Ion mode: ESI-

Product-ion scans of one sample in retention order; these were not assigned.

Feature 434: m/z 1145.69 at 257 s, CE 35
n;Product m/z;Rel. Int. %
1;568.87;7
2;768.69;6
3;968.23;6
4;1041.19;100
5;1051.43;7
6;1081.37;12
7;1096.95;6
8;1097.68;10
9;1098.73;40
10;1128.30;6

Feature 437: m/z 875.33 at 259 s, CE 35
n;Product m/z;Rel. Int. %
1;625.65;4
2;668.07;9
3;709.49;2
4;710.10;19
5;727.83;100
6;728.82;2
7;827.22;3
8;828.15;10
9;828.76;73

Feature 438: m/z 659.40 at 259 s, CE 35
n;Product m/z;Rel. Int. %
1;589.98;2
2;599.31;100
3;600.29;32
4;611.70;2

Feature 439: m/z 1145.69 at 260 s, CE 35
n;Product m/z;Rel. Int. %
1;857.29;26
2;993.86;11
3;1040.87;77
4;1041.52;41
5;1081.22;25
6;1097.67;14
7;1098.61;100
8;1099.48;36
9;1108.47;13
10;1123.81;10

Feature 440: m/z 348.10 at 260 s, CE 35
n;Product m/z;Rel. Int. %
1;206.91;98
2;207.97;5
3;278.82;6
4;290.82;51
5;302.83;4
6;303.98;100
7;305.04;6

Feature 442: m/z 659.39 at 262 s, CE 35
n;Product m/z;Rel. Int. %
1;589.81;2
2;590.76;2
3;599.31;100
4;600.29;32

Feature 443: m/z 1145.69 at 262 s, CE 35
n;Product m/z;Rel. Int. %
1;630.88;8
2;780.87;7
3;857.25;9
4;912.99;11
5;1008.07;6
6;1041.25;100
7;1081.56;13
8;1098.70;42
9;1099.49;18
10;1140.00;7

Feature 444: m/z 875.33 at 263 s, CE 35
n;Product m/z;Rel. Int. %
1;625.80;5
2;668.12;10
3;710.02;21
4;727.80;100
5;828.07;8
6;828.76;65

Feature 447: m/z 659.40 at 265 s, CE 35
n;Product m/z;Rel. Int. %
1;589.95;3
2;590.74;2
3;591.91;2
4;599.29;100
5;600.31;35
6;612.96;3

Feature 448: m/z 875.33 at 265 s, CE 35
n;Product m/z;Rel. Int. %
1;625.60;6
2;668.18;10
3;710.00;22
4;727.83;100
5;810.85;2
6;828.69;81

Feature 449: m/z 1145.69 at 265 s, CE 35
n;Product m/z;Rel. Int. %
1;668.03;3
2;978.12;3
3;1041.11;100
4;1052.42;6
5;1074.56;2
6;1078.89;6
7;1081.51;33
8;1098.53;24
9;1099.27;6
10;1102.86;7

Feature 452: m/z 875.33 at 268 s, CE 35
n;Product m/z;Rel. Int. %
1;625.76;4
2;668.17;8
3;710.06;24
4;727.89;100
5;828.70;86

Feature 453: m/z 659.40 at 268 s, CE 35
n;Product m/z;Rel. Int. %
1;590.71;2
2;599.30;100
3;600.38;29

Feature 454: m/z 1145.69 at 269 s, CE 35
n;Product m/z;Rel. Int. %
1;857.19;5
2;996.00;9
3;1041.13;100
4;1041.75;13
5;1081.63;5
6;1083.01;8
7;1093.22;5
8;1097.39;9
9;1098.46;40
10;1099.35;13

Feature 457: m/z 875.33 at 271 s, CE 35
n;Product m/z;Rel. Int. %
1;625.72;6
2;668.05;9
3;709.96;21
4;727.79;100
5;728.58;3
6;828.67;85
7;829.32;2

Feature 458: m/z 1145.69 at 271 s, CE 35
n;Product m/z;Rel. Int. %
1;572.99;4
2;821.15;7
3;1040.58;24
4;1041.34;100
5;1081.16;24
6;1088.00;6
7;1097.80;15
8;1098.67;67
9;1099.40;17
10;1101.28;5

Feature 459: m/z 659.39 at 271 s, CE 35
n;Product m/z;Rel. Int. %
1;589.91;3
2;590.78;2
3;599.32;100
4;600.38;35
5;612.89;3

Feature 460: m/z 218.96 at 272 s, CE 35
n;Product m/z;Rel. Int. %
1;160.89;100
2;161.99;5
3;173.04;4
4;175.00;4

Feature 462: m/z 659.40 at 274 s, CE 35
n;Product m/z;Rel. Int. %
1;599.32;100
2;600.26;37
3;613.61;2

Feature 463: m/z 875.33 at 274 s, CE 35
n;Product m/z;Rel. Int. %
1;625.66;5
2;668.15;9
3;710.11;25
4;727.78;100
5;728.85;3
6;810.88;3
7;828.72;95

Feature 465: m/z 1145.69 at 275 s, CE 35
n;Product m/z;Rel. Int. %
1;1041.16;100
2;1047.75;9
3;1080.84;17
4;1081.76;25
5;1083.76;17
6;1096.45;9
7;1097.91;9
8;1099.16;35
9;1117.35;5
10;1129.06;7

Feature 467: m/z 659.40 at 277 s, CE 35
n;Product m/z;Rel. Int. %
1;590.84;3
2;591.91;4
3;599.33;100
4;600.36;34
5;611.88;3
6;612.74;3
7;613.65;5

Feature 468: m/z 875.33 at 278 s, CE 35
n;Product m/z;Rel. Int. %
1;625.92;6
2;668.21;8
3;710.00;19
4;727.79;100
5;827.26;3
6;828.68;80

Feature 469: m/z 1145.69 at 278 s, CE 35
n;Product m/z;Rel. Int. %
1;713.50;12
2;856.86;10
3;1041.12;100
4;1051.72;14
5;1069.27;11
6;1074.37;11
7;1077.79;17
8;1081.47;37
9;1098.16;36
10;1098.99;52

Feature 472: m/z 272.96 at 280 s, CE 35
n;Product m/z;Rel. Int. %
1;114.98;4
2;158.93;100
3;159.91;14
4;228.83;30
5;229.84;8

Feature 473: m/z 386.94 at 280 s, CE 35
n;Product m/z;Rel. Int. %
1;271.17;3
2;272.87;100
3;273.88;26
4;340.83;3

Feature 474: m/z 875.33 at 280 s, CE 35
n;Product m/z;Rel. Int. %
1;668.08;8
2;710.18;17
3;727.82;100
4;758.67;5
5;759.65;8
6;760.59;11
7;761.62;7
8;762.69;6
9;827.85;16
10;828.77;82

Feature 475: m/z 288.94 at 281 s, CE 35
n;Product m/z;Rel. Int. %
1;130.90;2
2;158.97;9
3;174.90;100
4;175.90;7
5;220.93;3
6;244.87;22
7;245.88;5

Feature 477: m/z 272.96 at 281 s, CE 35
n;Product m/z;Rel. Int. %
1;114.95;5
2;158.87;100
3;159.84;14
4;228.78;24
5;229.89;7

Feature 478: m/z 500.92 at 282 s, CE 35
n;Product m/z;Rel. Int. %
1;158.88;2
2;272.86;40
3;273.96;12
4;384.89;6
5;386.10;9
6;386.78;100
7;387.90;40
8;454.81;5

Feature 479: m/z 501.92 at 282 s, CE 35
n;Product m/z;Rel. Int. %
1;158.86;2
2;272.88;44
3;273.91;10
4;274.99;8
5;386.83;100
6;387.87;35
7;388.82;30
8;454.91;4
9;455.88;2

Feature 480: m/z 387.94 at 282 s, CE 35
n;Product m/z;Rel. Int. %
1;272.89;100
2;273.94;28
3;275.00;25
4;340.94;2

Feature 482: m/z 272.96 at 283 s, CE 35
n;Product m/z;Rel. Int. %
1;114.94;5
2;158.89;100
3;159.93;14
4;228.74;23
5;229.81;7

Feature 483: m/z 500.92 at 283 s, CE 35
n;Product m/z;Rel. Int. %
1;158.92;2
2;272.84;44
3;273.87;11
4;384.91;6
5;386.75;100
6;387.77;38
7;454.97;3

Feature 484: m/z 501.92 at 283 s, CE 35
n;Product m/z;Rel. Int. %
1;158.96;3
2;272.84;47
3;273.87;11
4;274.84;9
5;386.74;100
6;387.75;45
7;388.76;38
8;454.82;4

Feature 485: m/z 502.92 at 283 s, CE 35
n;Product m/z;Rel. Int. %
1;158.93;3
2;272.92;42
3;273.91;15
4;274.91;12
5;386.76;100
6;387.79;45
7;388.75;43
8;389.77;12

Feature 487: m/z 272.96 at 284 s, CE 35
n;Product m/z;Rel. Int. %
1;114.93;5
2;158.89;100
3;159.86;14
4;228.80;24
5;229.91;7

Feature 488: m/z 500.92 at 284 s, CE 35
n;Product m/z;Rel. Int. %
1;158.87;2
2;272.89;39
3;274.02;9
4;384.86;4
5;386.74;100
6;387.74;38
7;454.76;3

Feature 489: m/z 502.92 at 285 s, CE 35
n;Product m/z;Rel. Int. %
1;158.98;3
2;272.86;53
3;273.85;16
4;274.98;13
5;386.83;100
6;387.82;44
7;388.82;49
8;389.88;12
9;456.98;2

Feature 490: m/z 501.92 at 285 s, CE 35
n;Product m/z;Rel. Int. %
1;159.00;4
2;272.84;46
3;273.87;14
4;274.97;11
5;386.81;100
6;387.80;37
7;388.78;41
8;454.90;2
9;455.77;2

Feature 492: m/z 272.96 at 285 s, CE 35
n;Product m/z;Rel. Int. %
1;114.98;3
2;158.88;100
3;159.96;15
4;228.76;23
5;229.86;7

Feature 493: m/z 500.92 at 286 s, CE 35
n;Product m/z;Rel. Int. %
1;158.83;3
2;272.91;44
3;273.93;10
4;384.90;3
5;386.16;6
6;386.77;100
7;387.71;40

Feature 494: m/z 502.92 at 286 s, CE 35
n;Product m/z;Rel. Int. %
1;158.88;3
2;272.81;49
3;273.85;13
4;274.87;12
5;386.82;100
6;387.82;42
7;388.78;45
8;389.88;13

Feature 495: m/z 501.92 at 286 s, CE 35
n;Product m/z;Rel. Int. %
1;158.89;2
2;272.86;50
3;273.95;14
4;275.01;9
5;386.82;100
6;387.83;39
7;388.82;41

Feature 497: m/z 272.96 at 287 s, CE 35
n;Product m/z;Rel. Int. %
1;114.98;5
2;158.85;100
3;159.88;13
4;198.91;2
5;228.80;24
6;229.81;9

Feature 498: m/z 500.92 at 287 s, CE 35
n;Product m/z;Rel. Int. %
1;158.87;3
2;272.90;44
3;273.90;10
4;384.92;3
5;386.71;100
6;387.79;37
7;454.92;2

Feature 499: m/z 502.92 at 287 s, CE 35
n;Product m/z;Rel. Int. %
1;158.98;2
2;272.83;51
3;273.84;16
4;274.94;15
5;386.79;100
6;387.80;51
7;388.82;51
8;389.87;10

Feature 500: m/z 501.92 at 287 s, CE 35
n;Product m/z;Rel. Int. %
1;158.99;3
2;272.86;46
3;273.89;13
4;274.90;10
5;386.78;100
6;387.80;41
7;388.86;38

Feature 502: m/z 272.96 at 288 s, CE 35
n;Product m/z;Rel. Int. %
1;114.87;4
2;158.89;100
3;159.87;13
4;228.86;22
5;229.90;7

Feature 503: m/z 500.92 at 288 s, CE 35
n;Product m/z;Rel. Int. %
1;158.95;2
2;272.91;46
3;273.98;8
4;385.06;3
5;386.77;100
6;387.85;40
7;454.99;3

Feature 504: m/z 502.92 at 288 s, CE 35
n;Product m/z;Rel. Int. %
1;158.96;3
2;272.82;48
3;273.90;17
4;274.87;15
5;386.82;100
6;387.86;48
7;388.83;44
8;389.82;12

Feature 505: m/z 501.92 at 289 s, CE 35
n;Product m/z;Rel. Int. %
1;158.93;3
2;272.88;49
3;273.98;11
4;275.02;10
5;386.74;100
6;387.74;41
7;388.74;37

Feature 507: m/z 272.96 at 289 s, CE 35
n;Product m/z;Rel. Int. %
1;114.89;5
2;158.87;100
3;159.92;14
4;228.86;20
5;229.89;8

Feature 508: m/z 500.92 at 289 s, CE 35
n;Product m/z;Rel. Int. %
1;159.00;3
2;272.85;44
3;273.95;11
4;384.93;2
5;386.78;100
6;387.83;39

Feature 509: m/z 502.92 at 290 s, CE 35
n;Product m/z;Rel. Int. %
1;159.00;2
2;272.87;50
3;273.94;16
4;274.91;11
5;386.77;100
6;387.78;46
7;388.80;49
8;389.88;12

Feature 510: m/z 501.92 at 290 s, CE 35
n;Product m/z;Rel. Int. %
1;158.95;3
2;272.92;46
3;273.95;13
4;274.97;12
5;386.77;100
6;387.74;42
7;388.74;44

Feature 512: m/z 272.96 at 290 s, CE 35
n;Product m/z;Rel. Int. %
1;114.84;5
2;158.89;100
3;160.00;15
4;228.88;22
5;229.86;8

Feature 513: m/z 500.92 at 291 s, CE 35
n;Product m/z;Rel. Int. %
1;158.86;2
2;272.86;38
3;273.88;9
4;386.80;100
5;387.78;35

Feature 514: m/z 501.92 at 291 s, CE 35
n;Product m/z;Rel. Int. %
1;158.98;2
2;272.90;47
3;273.93;15
4;274.98;9
5;386.71;100
6;387.74;37
7;388.75;42

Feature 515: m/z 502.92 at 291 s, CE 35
n;Product m/z;Rel. Int. %
1;158.96;3
2;272.92;48
3;273.87;17
4;274.94;14
5;386.83;100
6;387.78;49
7;388.82;51
8;389.83;12

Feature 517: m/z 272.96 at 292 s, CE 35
n;Product m/z;Rel. Int. %
1;114.89;4
2;158.89;100
3;159.95;14
4;228.84;25
5;229.89;8

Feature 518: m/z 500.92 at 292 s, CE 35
n;Product m/z;Rel. Int. %
1;158.94;2
2;272.85;45
3;273.85;9
4;386.79;100
5;387.87;39

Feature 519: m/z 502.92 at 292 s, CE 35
n;Product m/z;Rel. Int. %
1;158.93;3
2;272.89;47
3;273.93;15
4;275.00;13
5;386.76;100
6;387.79;45
7;388.76;46
8;389.87;13

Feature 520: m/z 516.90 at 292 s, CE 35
n;Product m/z;Rel. Int. %
1;272.91;6
2;288.97;7
3;402.72;100
4;403.84;29

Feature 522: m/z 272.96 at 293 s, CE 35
n;Product m/z;Rel. Int. %
1;114.94;5
2;158.84;100
3;159.87;14
4;228.87;24
5;229.88;6

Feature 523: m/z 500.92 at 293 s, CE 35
n;Product m/z;Rel. Int. %
1;272.79;41
2;273.92;12
3;384.91;2
4;386.79;100
5;387.86;41
6;454.88;2

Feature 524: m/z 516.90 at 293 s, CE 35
n;Product m/z;Rel. Int. %
1;272.87;4
2;288.89;6
3;402.77;100
4;403.84;27

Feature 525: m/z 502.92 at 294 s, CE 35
n;Product m/z;Rel. Int. %
1;159.04;3
2;272.87;44
3;273.93;15
4;274.92;12
5;386.81;100
6;387.88;41
7;388.83;39
8;389.90;10

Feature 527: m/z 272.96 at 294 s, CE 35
n;Product m/z;Rel. Int. %
1;114.82;4
2;158.87;100
3;159.97;13
4;228.87;21
5;229.94;6

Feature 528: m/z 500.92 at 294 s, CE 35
n;Product m/z;Rel. Int. %
1;158.95;2
2;272.84;40
3;273.93;9
4;386.82;100
5;387.81;36

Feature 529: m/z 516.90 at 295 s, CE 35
n;Product m/z;Rel. Int. %
1;272.90;5
2;288.97;8
3;402.75;100
4;403.81;30
5;470.84;2

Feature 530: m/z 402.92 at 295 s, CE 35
n;Product m/z;Rel. Int. %
1;272.96;3
2;288.83;100
3;289.90;16

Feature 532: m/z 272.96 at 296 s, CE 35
n;Product m/z;Rel. Int. %
1;114.93;5
2;158.90;100
3;160.01;14
4;228.82;21
5;229.79;6

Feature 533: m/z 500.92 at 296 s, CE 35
n;Product m/z;Rel. Int. %
1;158.94;2
2;272.92;39
3;273.91;8
4;384.92;5
5;386.71;100
6;387.82;35
7;454.83;3

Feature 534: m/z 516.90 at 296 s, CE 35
n;Product m/z;Rel. Int. %
1;272.99;5
2;288.90;6
3;400.95;3
4;402.73;100
5;403.74;29
6;470.82;2

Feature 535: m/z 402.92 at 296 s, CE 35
n;Product m/z;Rel. Int. %
1;272.82;4
2;288.82;100
3;289.91;17

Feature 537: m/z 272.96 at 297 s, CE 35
n;Product m/z;Rel. Int. %
1;115.00;5
2;158.88;100
3;159.95;13
4;228.75;24
5;229.83;6

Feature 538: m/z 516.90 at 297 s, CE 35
n;Product m/z;Rel. Int. %
1;272.91;6
2;288.87;8
3;401.01;3
4;402.78;100
5;403.75;26
6;470.90;3

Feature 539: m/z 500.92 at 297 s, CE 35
n;Product m/z;Rel. Int. %
1;158.93;2
2;272.88;38
3;273.93;10
4;384.87;6
5;386.78;100
6;387.79;37
7;454.94;4

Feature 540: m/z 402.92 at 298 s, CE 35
n;Product m/z;Rel. Int. %
1;272.95;3
2;288.86;100
3;289.83;17
4;334.87;2

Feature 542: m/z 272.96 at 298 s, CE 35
n;Product m/z;Rel. Int. %
1;114.94;4
2;158.86;100
3;159.85;15
4;228.19;3
5;228.84;23
6;229.92;7

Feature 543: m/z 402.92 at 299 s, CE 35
n;Product m/z;Rel. Int. %
1;273.02;3
2;288.80;100
3;289.83;15
4;334.87;3

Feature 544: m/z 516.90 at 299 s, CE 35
n;Product m/z;Rel. Int. %
1;272.91;6
2;288.96;8
3;400.82;5
4;402.71;100
5;403.81;31
6;446.75;4
7;447.86;3
8;448.85;7
9;449.90;2
10;470.77;4

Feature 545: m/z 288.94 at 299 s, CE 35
n;Product m/z;Rel. Int. %
1;158.97;7
2;174.98;100
3;175.94;6
4;244.83;25
5;245.95;4

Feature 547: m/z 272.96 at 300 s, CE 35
n;Product m/z;Rel. Int. %
1;114.96;5
2;158.89;100
3;159.91;12
4;228.83;23
5;229.95;7

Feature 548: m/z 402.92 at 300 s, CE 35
n;Product m/z;Rel. Int. %
1;272.96;4
2;288.84;100
3;289.92;16
4;333.85;3
5;334.87;11
6;335.89;3

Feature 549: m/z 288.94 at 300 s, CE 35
n;Product m/z;Rel. Int. %
1;158.89;9
2;174.90;100
3;175.97;4
4;220.99;3
5;244.87;23
6;246.01;4

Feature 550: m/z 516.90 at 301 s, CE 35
n;Product m/z;Rel. Int. %
1;272.92;7
2;288.87;10
3;400.80;8
4;402.73;100
5;403.75;29
6;446.85;12
7;447.81;9
8;448.83;21
9;469.74;6
10;470.72;10

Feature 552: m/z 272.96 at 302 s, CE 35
n;Product m/z;Rel. Int. %
1;114.92;5
2;158.90;100
3;159.92;15
4;227.08;2
5;228.24;5
6;228.85;21
7;229.92;7

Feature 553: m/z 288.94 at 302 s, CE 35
n;Product m/z;Rel. Int. %
1;158.87;8
2;174.85;100
3;175.91;4
4;221.01;7
5;244.87;21
6;245.96;4

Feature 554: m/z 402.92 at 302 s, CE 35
n;Product m/z;Rel. Int. %
1;273.03;3
2;288.91;100
3;289.97;16
4;333.88;7
5;334.84;23
6;335.94;5
7;356.83;4

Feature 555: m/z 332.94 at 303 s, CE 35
n;Product m/z;Rel. Int. %
1;143.00;4
2;218.88;3
3;264.98;3
4;274.86;100
5;275.85;23
6;286.86;10
7;287.92;3
8;288.83;5
9;304.99;3

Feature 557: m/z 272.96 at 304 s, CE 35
n;Product m/z;Rel. Int. %
1;114.88;4
2;158.87;100
3;159.91;14
4;226.87;2
5;228.08;4
6;228.81;22
7;229.93;6

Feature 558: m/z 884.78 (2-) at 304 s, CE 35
n;Product m/z;Rel. Int. %
1;603.09;18
2;736.59;30
3;788.16;100
4;810.65;82
5;814.91;19
6;816.99;22
7;836.99;66
8;838.11;69
9;860.52;21
10;861.45;77

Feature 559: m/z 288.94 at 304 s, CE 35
n;Product m/z;Rel. Int. %
1;158.98;9
2;174.85;100
3;176.01;5
4;219.91;5
5;220.94;37
6;230.17;10
7;243.05;7
8;244.06;6
9;244.93;29
10;245.98;8

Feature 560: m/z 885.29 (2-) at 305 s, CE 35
n;Product m/z;Rel. Int. %
1;736.69;29
2;737.71;11
3;788.13;72
4;810.96;100
5;814.85;12
6;817.01;13
7;837.75;15
8;838.49;44
9;839.51;12
10;861.25;82

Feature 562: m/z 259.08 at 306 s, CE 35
n;Product m/z;Rel. Int. %
1;139.98;2
2;145.15;2
3;190.93;3
4;196.02;7
5;213.02;100
6;214.00;25
7;230.96;32
8;231.94;8

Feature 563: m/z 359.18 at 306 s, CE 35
n;Product m/z;Rel. Int. %
1;145.04;20
2;239.96;6
3;290.07;4
4;290.97;16
5;296.09;10
6;297.08;3
7;313.17;100
8;314.17;25
9;330.94;44
10;332.05;12

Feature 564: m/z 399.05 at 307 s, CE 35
n;Product m/z;Rel. Int. %
1;152.89;8
2;170.92;100
3;172.00;3
4;226.94;9
5;245.08;33
6;306.87;16
7;352.07;3
8;353.04;7
9;353.97;5
10;355.06;10

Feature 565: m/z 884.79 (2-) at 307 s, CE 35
n;Product m/z;Rel. Int. %
1;736.62;100
2;737.91;32
3;787.97;16
4;809.40;16
5;810.98;10
6;836.86;37
7;837.97;28
8;838.80;23
9;849.15;11
10;860.23;12

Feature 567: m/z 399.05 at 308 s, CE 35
n;Product m/z;Rel. Int. %
1;153.00;7
2;170.97;100
3;171.97;4
4;226.97;9
5;244.97;39
6;306.86;18
7;352.07;7
8;353.03;10
9;354.14;4
10;355.06;6

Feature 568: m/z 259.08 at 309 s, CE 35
n;Product m/z;Rel. Int. %
1;139.98;2
2;145.11;6
3;190.91;3
4;196.03;7
5;201.99;3
6;212.99;100
7;213.99;22
8;230.95;33
9;232.01;9

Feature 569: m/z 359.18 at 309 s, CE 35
n;Product m/z;Rel. Int. %
1;144.97;18
2;211.92;5
3;240.08;6
4;290.93;20
5;296.14;10
6;311.94;7
7;313.12;100
8;314.13;34
9;331.00;40
10;332.14;13

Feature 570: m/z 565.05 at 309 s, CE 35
n;Product m/z;Rel. Int. %
1;211.03;3
2;322.94;100
3;323.95;10

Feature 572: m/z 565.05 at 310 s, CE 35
n;Product m/z;Rel. Int. %
1;211.05;3
2;322.95;100
3;323.93;9

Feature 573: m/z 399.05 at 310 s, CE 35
n;Product m/z;Rel. Int. %
1;152.93;5
2;153.92;8
3;170.99;100
4;226.99;10
5;245.00;37
6;306.90;17
7;339.91;18
8;352.19;21
9;353.11;16
10;353.98;6

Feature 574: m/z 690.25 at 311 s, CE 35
n;Product m/z;Rel. Int. %
1;516.12;14
2;544.11;2
3;642.88;6
4;644.01;100
5;644.94;2

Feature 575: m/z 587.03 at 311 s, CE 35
n;Product m/z;Rel. Int. %
1;240.99;9
2;322.95;100
3;324.07;8
4;342.92;16
5;424.90;84
6;425.83;9
7;466.93;38
8;476.91;8
9;543.90;22
10;568.82;34

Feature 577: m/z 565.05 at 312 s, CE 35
n;Product m/z;Rel. Int. %
1;210.91;2
2;322.94;100
3;324.04;10
4;402.91;2

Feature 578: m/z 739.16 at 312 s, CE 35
n;Product m/z;Rel. Int. %
1;516.16;3
2;565.03;100
3;590.88;2
4;591.88;3
5;679.24;8
6;680.25;3
7;691.88;5
8;692.87;6
9;693.79;3

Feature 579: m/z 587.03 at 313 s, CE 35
n;Product m/z;Rel. Int. %
1;241.07;11
2;322.99;100
3;324.10;11
4;342.95;15
5;406.98;7
6;424.92;72
7;425.93;7
8;466.89;34
9;543.97;20
10;568.89;23

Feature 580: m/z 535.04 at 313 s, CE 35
n;Product m/z;Rel. Int. %
1;322.93;100
2;324.01;9
3;403.01;3

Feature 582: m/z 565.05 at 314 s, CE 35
n;Product m/z;Rel. Int. %
1;211.01;2
2;322.97;100
3;324.07;9

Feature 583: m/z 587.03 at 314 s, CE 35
n;Product m/z;Rel. Int. %
1;241.06;8
2;323.02;100
3;324.01;9
4;342.96;15
5;424.90;65
6;425.96;8
7;466.91;32
8;539.62;8
9;543.97;23
10;568.89;28

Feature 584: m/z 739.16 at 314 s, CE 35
n;Product m/z;Rel. Int. %
1;564.94;100
2;593.01;4
3;602.85;27
4;603.95;4
5;624.91;5
6;653.08;4
7;690.99;4
8;691.68;7
9;692.77;31
10;693.80;6

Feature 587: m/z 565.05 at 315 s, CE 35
n;Product m/z;Rel. Int. %
1;322.97;100
2;324.08;8
3;403.01;2

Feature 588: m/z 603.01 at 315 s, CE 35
n;Product m/z;Rel. Int. %
1;241.03;5
2;322.97;100
3;323.98;12
4;376.88;5
5;440.89;28
6;469.93;8
7;482.90;26
8;559.90;50
9;560.89;7
10;584.95;21

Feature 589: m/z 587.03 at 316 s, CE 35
n;Product m/z;Rel. Int. %
1;241.03;8
2;322.93;100
3;324.02;12
4;343.02;16
5;424.89;51
6;466.85;34
7;502.55;9
8;539.76;7
9;543.87;19
10;568.88;27
